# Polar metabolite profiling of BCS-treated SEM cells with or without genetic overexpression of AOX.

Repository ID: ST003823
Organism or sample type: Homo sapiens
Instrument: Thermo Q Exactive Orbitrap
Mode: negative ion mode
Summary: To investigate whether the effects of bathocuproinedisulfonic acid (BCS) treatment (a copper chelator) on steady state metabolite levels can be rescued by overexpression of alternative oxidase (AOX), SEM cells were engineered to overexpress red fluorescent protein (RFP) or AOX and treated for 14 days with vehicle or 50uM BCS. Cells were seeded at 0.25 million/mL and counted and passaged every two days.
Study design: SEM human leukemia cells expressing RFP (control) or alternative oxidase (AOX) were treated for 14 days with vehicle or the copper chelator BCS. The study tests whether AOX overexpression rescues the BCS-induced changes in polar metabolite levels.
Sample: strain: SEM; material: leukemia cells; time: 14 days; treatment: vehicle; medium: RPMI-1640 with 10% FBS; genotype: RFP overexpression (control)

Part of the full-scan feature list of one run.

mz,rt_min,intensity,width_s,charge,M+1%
216.015,12.06,7.5e5,12,1,7
251.962,12.06,4.0e5,15,2,25
363.038,12.06,1.4e5,12,-,-
493.945,12.06,9.0e4,6,1,22
526.912,12.06,8.6e4,11,1,33
93.019,12.06,8.5e4,6,-,-
392.904,12.06,5.6e4,15,-,-
520.908,12.08,9.8e4,12,-,-
402.995,12.08,2.9e5,15,1,13
78.959,12.08,8.8e4,12,-,-
286.919,12.11,2.3e5,169,-,-
351.057,12.11,1.8e5,11,1,17
98.967,12.11,7.9e4,9,-,-
158.925,12.11,5.7e4,12,-,-
372.971,12.13,3.9e5,13,1,15
371.975,12.13,8.9e4,15,-,-
87.009,12.13,4.6e5,196,-,-
290.968,12.13,1.7e5,11,-,-
415.955,12.13,1.1e5,10,-,-
375.038,12.13,8.4e4,11,-,-
293.997,12.15,8.3e4,10,-,-
294.994,12.16,3.1e5,14,1,11
212.989,12.16,1.5e5,12,-,-
220.147,12.16,7.1e4,9,-,-
238.870,12.16,6.0e4,5,-,-
338.989,12.18,4.2e5,11,1,6
135.945,12.18,1.2e5,93,-,-
167.038,12.18,6.2e4,52,-,-
153.989,12.21,2.4e5,6,-,-
207.015,12.21,2.3e5,14,-,-
127.076,12.21,1.1e5,157,-,-
141.092,12.21,1.1e5,12,-,-
464.991,12.21,8.9e4,7,-,-
431.030,12.21,6.4e4,11,-,-
240.060,12.21,6.3e4,5,-,-
229.959,12.24,2.1e5,27,-,-
137.036,12.24,1.1e5,41,-,-
360.971,12.24,7.4e4,6,-,-
225.150,12.24,5.9e4,15,-,-
259.046,12.24,5.9e4,5,-,-
310.988,12.24,5.7e4,12,-,-
411.996,12.26,7.3e4,8,-,-
197.912,12.26,1.0e6,8,-,-
115.076,12.26,8.6e5,57,-,-
604.071,12.26,1.6e5,9,1,13
281.249,12.26,1.6e5,17,-,-
146.025,12.26,1.2e5,18,-,-
396.001,12.26,1.2e5,18,-,-
317.946,12.26,7.3e4,11,-,-
540.855,12.26,6.1e4,5,-,-
197.999,12.29,1.1e6,17,-,-
197.972,12.29,7.7e5,17,-,-
153.990,12.29,6.8e5,9,-,-
198.065,12.29,5.1e5,9,-,-
639.941,12.29,1.7e5,12,-,-
235.942,12.29,1.6e5,5,-,-
259.961,12.29,1.0e5,11,-,-
538.919,12.29,9.4e4,5,-,-
257.982,12.29,9.1e4,5,-,-
450.948,12.29,8.8e4,5,-,-
617.947,12.29,7.9e4,6,-,-
633.924,12.29,7.7e4,12,1,15
136.994,12.31,1.1e6,14,-,-
418.963,12.31,1.1e6,13,-,-
135.986,12.31,7.4e5,14,-,-
154.996,12.31,6.7e5,15,-,-
168.984,12.31,6.1e5,15,-,-
138.986,12.31,5.8e5,15,-,-
247.009,12.31,3.7e5,9,-,-
458.902,12.31,2.6e5,34,1,32
154.985,12.31,2.5e5,15,-,-
125.007,12.31,2.3e5,15,-,-
122.025,12.31,1.9e5,186,-,-
277.057,12.31,1.1e5,5,-,-
143.108,12.34,9.2e5,43,-,-
198.002,12.34,8.0e5,17,-,-
107.991,12.34,4.7e5,14,-,-
96.004,12.34,2.0e5,14,-,-
154.994,12.34,2.0e5,18,-,-
98.490,12.34,1.9e5,14,-,-
275.964,12.34,1.8e5,9,-,-
253.944,12.34,1.6e5,5,-,-
227.021,12.34,1.2e5,5,-,-
224.028,12.34,1.1e5,5,-,-
297.083,12.34,9.1e4,8,-,-
223.134,12.34,8.9e4,5,-,-
430.007,12.34,8.8e4,5,-,-
434.934,12.34,8.1e4,15,-,-
198.059,12.36,1.2e6,8,-,-
125.995,12.36,6.3e5,14,-,-
139.994,12.36,3.9e5,15,-,-
156.001,12.36,3.4e5,14,-,-
167.989,12.36,3.3e5,15,-,-
109.007,12.36,2.7e5,12,-,-
249.150,12.36,1.7e5,39,-,-
141.092,12.36,9.4e4,135,-,-
435.938,12.36,6.9e4,5,-,-
433.028,12.36,6.8e4,6,-,-
481.977,12.39,9.7e5,17,-,-
219.968,12.39,5.7e5,24,1,10
124.994,12.39,4.4e5,15,-,-
123.994,12.39,3.4e5,6,-,-
197.965,12.39,3.2e5,9,-,-
197.959,12.39,3.1e5,14,-,-
419.966,12.39,2.2e5,12,-,-
503.947,12.39,2.1e5,12,-,-
409.044,12.39,1.6e5,11,1,6
126.986,12.39,1.6e5,12,-,-
235.942,12.39,1.2e5,8,-,-
420.959,12.39,1.1e5,14,1,11
229.976,12.39,9.7e4,5,-,-
177.092,12.39,9.6e4,328,-,-
269.213,12.39,9.0e4,5,-,-
305.051,12.39,8.5e4,8,-,-
393.049,12.39,8.4e4,5,-,-
655.913,12.39,6.7e4,5,-,-
251.470,12.41,2.1e5,17,-,-
83.014,12.41,1.7e5,97,-,-
96.960,12.41,1.1e5,17,-,-
240.059,12.41,8.6e4,5,-,-
236.997,12.41,8.6e4,5,-,-
226.018,12.44,7.4e5,18,1,13
212.002,12.44,7.2e5,23,-,-
112.988,12.44,4.3e5,12,-,-
381.049,12.44,2.5e5,9,-,-
88.004,12.44,1.8e5,328,-,-
396.961,12.44,1.8e5,4,-,-
364.991,12.44,1.6e5,20,-,-
182.009,12.44,1.5e5,18,-,-
333.047,12.44,1.4e5,20,-,-
96.977,12.44,1.3e5,105,-,-
137.036,12.44,1.2e5,233,-,-
161.045,12.44,1.2e5,5,-,-
440.945,12.44,1.2e5,20,1,9
257.981,12.44,1.2e5,11,-,-
213.186,12.44,1.1e5,325,-,-
157.051,12.44,1.1e5,325,-,-
93.019,12.44,1.0e5,84,-,-
402.012,12.44,8.3e4,22,-,-
253.145,12.44,7.0e4,5,-,-
411.996,12.44,6.8e4,6,-,-
490.873,12.44,6.0e4,5,-,-
385.064,12.44,5.6e4,5,-,-
337.041,12.44,5.6e4,8,-,-
359.025,12.44,5.5e4,11,-,-
221.082,12.44,5.5e4,6,-,-
80.965,12.46,7.4e5,458,-,-
87.045,12.46,4.1e5,587,-,-
304.079,12.46,3.6e5,9,1,13
286.068,12.46,1.0e5,9,-,-
169.016,12.46,8.4e4,8,-,-
133.087,12.46,8.2e4,326,-,-
326.061,12.46,7.0e4,6,-,-
117.056,12.46,6.9e4,261,-,-
221.964,12.46,5.8e4,5,-,-
339.057,12.48,8.1e4,14,-,-
319.031,12.49,2.4e5,15,-,-
145.051,12.49,1.9e5,331,-,-
98.967,12.49,8.2e4,141,-,-
276.983,12.49,6.6e4,6,-,-
138.015,12.49,5.5e4,11,-,-
306.985,12.51,1.5e5,6,1,12
85.029,12.52,4.3e5,17,-,-
185.155,12.52,1.4e5,328,-,-
185.118,12.52,1.3e5,329,-,-
142.999,12.52,1.1e5,130,-,-
159.066,12.52,1.1e5,320,-,-
118.041,12.52,1.1e5,320,-,-
205.160,12.52,9.7e4,325,-,-
464.991,12.52,9.1e4,11,-,-
482.979,12.52,7.0e4,6,-,-
167.038,12.52,6.9e4,31,-,-
354.961,12.52,6.4e4,12,-,-
74.025,12.52,6.2e4,12,-,-
224.028,12.52,5.8e4,6,-,-
349.042,12.54,1.5e5,12,1,15
351.057,12.54,1.2e5,11,-,-
187.098,12.54,1.1e5,325,-,-
93.001,12.54,9.6e4,320,-,-
251.961,12.54,8.9e4,5,-,-
225.150,12.54,6.0e4,5,-,-
145.087,12.54,5.9e4,101,-,-
112.999,12.54,5.7e4,197,-,-
131.035,12.57,1.9e5,328,-,-
158.127,12.57,1.2e5,326,-,-
98.025,12.57,1.1e5,338,-,-
259.961,12.57,9.0e4,11,-,-
166.015,12.57,8.3e4,50,-,-
150.002,12.57,8.2e4,319,-,-
145.123,12.57,7.6e4,174,-,-
179.056,12.57,7.6e4,54,-,-
149.010,12.59,1.1e5,329,-,-
201.113,12.59,1.0e5,320,-,-
461.057,12.59,1.0e5,13,-,-
116.080,12.59,7.0e4,317,-,-
163.062,12.62,1.1e5,325,-,-
146.025,12.62,8.3e4,317,-,-
166.044,12.62,5.8e4,158,-,-
123.009,12.64,8.6e4,76,-,-
422.088,12.64,6.0e4,9,-,-
89.024,12.67,8.4e5,49,-,-
112.988,12.67,2.8e5,9,-,-
143.108,12.70,8.7e5,42,-,-
139.023,12.72,1.1e5,213,-,-
112.988,12.75,3.2e5,11,-,-
217.018,12.75,1.0e5,19,-,-
163.113,12.75,5.8e4,291,-,-
385.063,12.75,5.7e4,15,-,-
427.054,12.77,5.5e4,17,1,24
116.983,12.77,8.8e5,20,-,-
170.028,12.77,6.9e4,319,-,-
172.025,12.80,3.9e5,19,-,-
337.041,12.80,1.2e5,12,-,-
155.071,12.80,7.3e4,320,-,-
129.019,12.82,9.3e5,115,-,-
198.004,12.82,4.5e5,73,-,-
125.024,12.82,2.5e5,22,-,-
199.098,12.82,8.3e4,320,-,-
97.029,12.82,6.8e4,36,-,-
392.047,12.84,2.0e5,19,-,-
75.009,12.90,5.4e5,12,-,-
356.026,12.90,5.7e4,14,-,-
312.036,12.92,4.9e5,15,1,14
160.893,12.93,2.6e5,33,-,-
161.894,12.93,1.4e5,31,-,-
421.872,12.93,5.6e4,22,-,-
579.028,12.95,1.5e5,11,1,18
271.473,12.95,9.3e4,19,-,-
543.952,12.95,3.1e5,19,-,-
112.988,12.95,2.5e5,39,-,-
522.986,12.95,8.4e4,16,-,-
318.848,12.97,1.2e5,30,-,-
115.076,12.98,8.0e5,25,-,-
349.042,12.98,5.5e5,15,1,14
162.894,12.98,3.7e5,33,-,-
164.896,12.98,1.4e5,31,-,-
499.849,12.98,6.7e4,17,-,-
492.866,12.98,6.5e4,22,-,-
414.888,12.98,5.8e4,19,-,-
521.983,13.00,6.9e5,19,-,-
237.871,13.00,6.4e5,28,-,-
544.954,13.00,7.7e4,19,-,-
173.082,13.00,7.7e4,323,-,-
545.950,13.00,5.6e4,20,1,30
240.871,13.02,9.5e5,31,-,-
234.872,13.02,5.6e5,28,-,-
242.873,13.02,3.7e5,31,-,-
236.870,13.03,3.5e5,33,-,-
156.895,13.03,2.3e5,29,-,-
159.894,13.03,2.3e5,31,-,-
316.848,13.03,9.4e4,28,-,-
317.849,13.03,5.9e4,26,-,-
189.004,13.06,1.2e6,12,1,8
238.870,13.06,6.8e5,28,-,-
239.871,13.06,3.6e5,32,-,-
158.893,13.06,1.4e5,29,-,-
312.849,13.06,6.6e4,29,-,-
229.959,13.08,2.1e5,23,1,8
315.849,13.08,8.5e4,33,-,-
347.026,13.13,3.6e5,14,1,15
208.976,13.13,6.9e4,12,-,-
75.009,13.16,5.4e5,30,-,-
136.965,13.24,5.6e4,22,-,-
337.042,13.26,6.1e4,12,-,-
215.997,13.32,9.9e4,20,-,-
127.004,13.44,4.5e5,22,1,5
113.061,13.44,7.1e4,322,-,-
167.038,13.44,5.6e4,77,-,-
231.948,13.52,1.5e5,14,-,-
153.113,13.57,1.4e5,20,-,-
345.058,13.60,1.6e5,11,1,14
112.988,13.63,2.4e5,129,-,-
445.942,13.63,1.5e5,10,-,-
441.943,13.63,1.5e5,9,1,16
127.076,13.63,8.0e4,319,-,-
356.976,13.63,5.6e4,23,-,-
663.116,13.65,2.2e5,8,1,20
447.942,13.65,2.0e5,9,-,-
240.051,13.65,7.4e5,9,1,12
342.045,13.65,7.3e5,12,1,14
89.024,13.65,7.2e5,53,-,-
75.009,13.65,5.2e5,67,-,-
110.025,13.65,3.2e5,338,-,-
216.051,13.65,1.9e5,11,-,-
159.528,13.65,1.8e5,12,2,15
424.036,13.65,1.7e5,8,1,16
444.943,13.65,1.7e5,9,-,-
502.013,13.65,1.4e5,8,1,18
446.943,13.65,9.9e4,10,-,-
146.046,13.65,7.3e4,15,-,-
284.041,13.65,6.5e4,9,-,-
172.062,13.65,6.0e4,9,-,-
364.027,13.67,1.6e5,14,-,-
358.018,13.67,7.8e4,12,-,-
449.944,13.68,1.1e5,8,1,14
367.052,13.68,1.0e5,76,-,-
685.101,13.68,1.0e5,9,-,-
386.009,13.68,6.5e4,14,-,-
143.035,13.70,5.8e4,249,-,-
289.020,13.73,9.1e4,12,-,-
115.076,13.78,8.1e5,113,-,-
121.029,13.78,7.2e5,326,-,-
143.108,13.81,8.8e5,90,-,-
89.024,13.83,7.2e5,59,1,3
178.060,14.04,9.1e4,20,-,-
195.086,14.06,2.3e5,22,-,-
242.176,14.06,5.5e4,162,-,-
213.982,14.09,2.0e5,40,-,-
347.026,14.09,1.5e5,17,1,15
379.207,14.09,1.1e5,15,1,11
232.925,14.09,1.0e5,202,-,-
173.958,14.09,6.5e4,224,-,-
183.113,14.12,1.2e6,20,-,-
131.083,14.12,4.6e5,18,1,6
154.947,14.12,1.8e5,231,-,-
369.199,14.12,1.2e5,14,-,-
235.079,14.12,7.5e4,22,-,-
182.109,14.12,5.9e4,20,-,-
172.958,14.14,5.7e5,232,-,-
138.093,14.14,1.9e5,17,-,-
205.095,14.17,1.2e5,22,-,-
93.019,14.17,7.6e4,54,-,-
220.147,14.30,6.7e4,121,-,-
272.883,14.34,1.9e5,34,-,-
194.906,14.37,6.3e5,50,-,-
116.929,14.37,4.8e5,23,-,-
195.906,14.40,1.0e5,34,-,-
117.929,14.43,5.8e4,33,-,-
254.982,14.50,3.8e5,12,1,8
99.045,14.50,6.2e4,322,-,-
198.954,14.58,8.2e4,267,-,-
112.937,14.58,6.2e4,17,-,-
298.914,14.63,5.6e4,76,-,-
258.921,14.66,1.2e5,258,-,-
93.019,14.76,7.1e4,8,-,-
101.061,14.79,2.8e5,6,-,-
89.024,14.84,7.0e5,8,-,-
101.061,14.89,2.9e5,11,-,-
129.019,14.92,5.2e5,185,-,-
75.009,14.97,4.6e5,28,-,-
254.982,15.00,1.0e5,11,-,-
93.019,15.00,6.9e4,12,-,-
143.108,15.05,7.9e5,219,-,-
238.892,15.12,1.0e5,16,-,-
101.061,15.13,3.1e5,73,-,-
137.941,15.13,6.7e4,297,-,-
75.009,15.18,4.3e5,58,-,-
378.988,15.26,5.6e4,16,-,-
214.000,15.28,6.9e4,226,-,-
115.076,15.31,7.3e5,11,-,-
213.982,15.31,1.9e5,26,-,-
111.009,15.46,3.7e5,26,-,-
115.076,15.49,7.7e5,12,-,-
89.024,15.49,7.1e5,86,-,-
444.948,15.49,1.3e5,19,1,16
141.002,15.49,9.1e4,17,-,-
93.019,15.49,7.3e4,59,-,-
111.009,15.67,3.9e5,91,-,-
351.003,15.72,6.6e4,16,-,-
271.987,15.75,9.7e4,13,1,12
115.076,15.77,7.1e5,6,-,-
135.945,15.80,1.6e5,317,-,-
167.038,15.83,5.7e4,81,-,-
279.233,15.88,7.3e4,3,-,-
115.076,15.90,7.2e5,8,-,-
406.903,15.93,1.1e5,157,-,-
156.943,15.93,9.6e4,216,-,-
363.977,15.98,6.3e4,18,-,-
231.975,16.06,5.6e4,17,-,-
115.076,16.14,7.1e5,17,-,-
75.009,16.24,3.9e5,12,-,-
237.125,16.29,1.3e5,319,-,-
105.019,16.35,3.0e5,65,-,-
90.971,16.48,1.3e5,320,-,-
115.076,16.61,7.4e5,27,-,-
89.024,16.61,7.0e5,17,-,-
250.948,16.61,1.3e5,134,-,-
93.019,16.61,7.3e4,97,-,-
328.925,16.70,1.7e5,167,-,-
75.009,16.79,3.8e5,55,-,-
89.024,16.87,6.8e5,20,-,-
101.061,17.10,3.1e5,114,-,-
111.009,17.13,3.4e5,19,-,-
314.886,17.15,7.5e4,133,-,-
112.988,17.31,1.6e5,59,-,-
105.019,17.34,2.7e5,31,-,-
172.970,17.34,9.9e4,119,-,-
115.076,17.36,7.2e5,8,-,-
154.960,17.39,6.8e4,126,-,-
394.965,17.47,7.6e5,28,-,-
254.919,17.49,7.0e4,98,-,-
115.076,17.49,6.7e5,9,-,-
94.993,17.49,2.2e5,114,-,-
111.009,17.52,3.4e5,34,-,-
395.969,17.52,1.3e5,28,-,-
396.961,17.52,7.1e4,31,1,16
204.913,17.57,7.1e4,81,-,-
244.906,17.60,7.8e4,28,-,-
310.878,17.65,6.1e4,19,-,-
99.009,17.73,2.9e5,58,-,-
